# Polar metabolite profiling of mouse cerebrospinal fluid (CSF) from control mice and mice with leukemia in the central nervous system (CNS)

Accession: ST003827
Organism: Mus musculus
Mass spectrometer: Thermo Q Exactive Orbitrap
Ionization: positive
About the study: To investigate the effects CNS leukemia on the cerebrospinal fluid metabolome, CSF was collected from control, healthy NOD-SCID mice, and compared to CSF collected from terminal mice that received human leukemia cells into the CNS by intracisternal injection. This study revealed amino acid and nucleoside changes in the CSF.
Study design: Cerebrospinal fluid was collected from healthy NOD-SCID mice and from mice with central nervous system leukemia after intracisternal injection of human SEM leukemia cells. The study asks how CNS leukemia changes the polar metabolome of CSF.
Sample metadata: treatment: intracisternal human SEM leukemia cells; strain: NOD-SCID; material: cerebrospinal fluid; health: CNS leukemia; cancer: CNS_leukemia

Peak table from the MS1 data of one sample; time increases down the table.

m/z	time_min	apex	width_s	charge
224.076	8.33	2.0e6	13	-
338.144	8.33	1.0e6	19	-
157.097	8.33	9.0e5	19	-
145.170	8.33	4.0e5	17	-
351.139	8.33	3.9e5	25	-
464.139	8.33	3.7e5	14	-
182.165	8.33	3.6e5	8	-
125.107	8.33	3.3e5	73	-
407.081	8.33	3.2e5	10	-
323.116	8.33	3.1e5	14	-
384.149	8.33	2.7e5	14	-
86.096	8.36	1.2e6	19	-
247.128	8.36	1.1e6	14	-
289.150	8.36	8.6e5	11	-
163.071	8.36	6.4e5	21	-
261.144	8.36	5.5e5	10	-
279.118	8.39	1.5e6	24	-
185.064	8.39	5.1e5	8	-
208.071	8.39	5.0e5	16	-
144.138	8.39	4.7e5	78	-
384.091	8.39	4.2e5	19	-
186.196	8.39	3.5e5	38	-
203.058	8.41	1.8e6	14	-
375.082	8.41	5.8e5	8	-
221.065	8.41	4.7e5	10	-
203.050	8.41	4.5e5	8	-
294.144	8.41	3.6e5	11	-
98.096	8.41	3.5e5	24	-
174.087	8.44	1.9e6	16	-
258.096	8.44	8.7e5	43	-
176.128	8.44	5.4e5	14	-
149.034	8.47	1.9e6	14	-
203.079	8.47	1.2e6	14	-
186.053	8.47	8.5e5	11	-
203.082	8.47	5.1e5	8	-
247.139	8.47	4.7e5	10	-
316.063	8.47	4.7e5	52	-
276.195	8.47	3.5e5	67	-
123.055	8.49	2.3e6	22	-
204.063	8.49	2.3e6	14	-
